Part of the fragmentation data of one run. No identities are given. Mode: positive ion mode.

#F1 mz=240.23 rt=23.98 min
92.985 (3), 100.096 (3), 110.985 (47), 128.005 (9), 130.000 (100), 184.171 (2), 194.245 (3), 196.148 (4), 198.096 (2), 211.949 (2), 221.954 (14), 223.276 (2)

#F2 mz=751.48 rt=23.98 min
344.285 (4), 381.234 (7), 462.868 (5), 502.201 (5), 507.268 (7), 533.185 (10), 538.348 (7), 549.291 (10), 551.369 (100), 563.760 (7), 588.077 (5), 615.068 (4), 623.249 (13), 635.576 (5), 677.503 (7), 691.305 (5), 707.141 (7), 715.379 (14), 721.126 (10), 729.339 (4), 732.961 (20), 734.118 (20)

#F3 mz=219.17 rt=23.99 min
112.919 (4), 121.149 (5), 127.020 (4), 135.008 (7), 145.078 (4), 147.093 (3), 149.092 (7), 159.021 (13), 160.118 (4), 161.140 (5), 163.079 (9), 169.018 (5), 173.062 (6), 175.120 (6), 176.191 (8), 177.046 (23), 178.067 (7), 187.051 (4), 191.125 (11), 201.015 (63), 201.959 (5), 203.072 (100)

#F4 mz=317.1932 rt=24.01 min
198.058 (9), 203.078 (14), 212.053 (12), 215.074 (12), 217.168 (31), 229.062 (51), 231.009 (9), 243.097 (32), 245.135 (17), 247.106 (18), 255.195 (10), 256.099 (7), 257.091 (51), 259.191 (15), 261.142 (14), 266.251 (20), 268.262 (10), 270.165 (22), 271.085 (27), 273.133 (9), 281.183 (7), 299.146 (100)

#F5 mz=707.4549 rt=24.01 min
368.319 (6), 507.262 (100), 520.809 (8), 541.168 (8), 591.239 (5), 600.150 (5), 645.290 (9), 663.341 (7), 688.526 (8), 689.515 (7), 690.423 (8)

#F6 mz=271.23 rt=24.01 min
173.027 (3), 187.128 (9), 197.176 (3), 211.152 (6), 212.209 (3), 213.218 (4), 214.114 (2), 214.756 (3), 215.259 (4), 217.175 (13), 225.147 (7), 226.082 (3), 227.249 (3), 228.139 (6), 229.121 (12), 230.205 (4), 235.176 (49), 239.249 (7), 243.148 (15), 253.133 (100), 254.276 (3), 262.129 (2)

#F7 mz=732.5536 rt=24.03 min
331.307 (25), 384.413 (22), 433.046 (20), 434.240 (24), 457.242 (33), 476.144 (69), 496.333 (86), 532.533 (86), 549.445 (21), 552.482 (27), 559.410 (52), 574.901 (26), 604.235 (37), 634.157 (30), 651.824 (21), 654.125 (50), 660.323 (32), 679.332 (19), 688.244 (84), 696.414 (23), 714.334 (100), 715.283 (18)

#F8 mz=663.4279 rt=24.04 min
310.112 (3), 375.265 (4), 379.320 (3), 419.353 (9), 435.334 (3), 463.212 (100), 464.249 (5), 575.470 (2), 603.790 (3), 631.216 (5), 645.238 (11), 645.877 (2), 646.518 (2)

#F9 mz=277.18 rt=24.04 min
177.043 (3), 221.042 (13), 235.095 (100), 259.016 (11), 260.095 (2)

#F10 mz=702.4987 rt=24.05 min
227.123 (100), 372.077 (5), 447.186 (4), 483.214 (7), 535.413 (9), 553.155 (4), 559.193 (8), 570.420 (8), 578.980 (4), 583.040 (8), 620.426 (5), 630.224 (6), 635.141 (9), 643.715 (7), 657.460 (8), 659.385 (7), 667.146 (12), 680.131 (5), 683.874 (11), 684.472 (32), 685.249 (72), 693.818 (6)

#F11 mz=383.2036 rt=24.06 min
207.124 (2), 225.036 (4), 267.116 (19), 271.067 (3), 281.172 (14), 327.156 (100), 347.431 (2), 365.164 (7)

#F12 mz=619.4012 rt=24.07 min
375.210 (5), 418.719 (6), 419.226 (100), 420.191 (18), 437.495 (4), 491.293 (4), 504.342 (10), 531.270 (6), 575.295 (8), 583.397 (11), 601.061 (25), 603.031 (3), 609.560 (4)

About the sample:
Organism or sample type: Spheciospongia vesparium
Mass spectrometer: 7T LTQ FT Ultra, Thermo Fisher Scientific
Study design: Dissolved organic matter in reef seawater was profiled to test how sponge metabolism changes its composition. Seawater entering (inhalant) and exiting (exhalent) two Caribbean sponge species was compared with off reef seawater.
Sample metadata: method: reverse phase LC, positive ESI, FT-ICR; material: seawater dissolved organic matter extract; setting: near-shore hard bottom reef; treatment: exhalent seawater
Dataset: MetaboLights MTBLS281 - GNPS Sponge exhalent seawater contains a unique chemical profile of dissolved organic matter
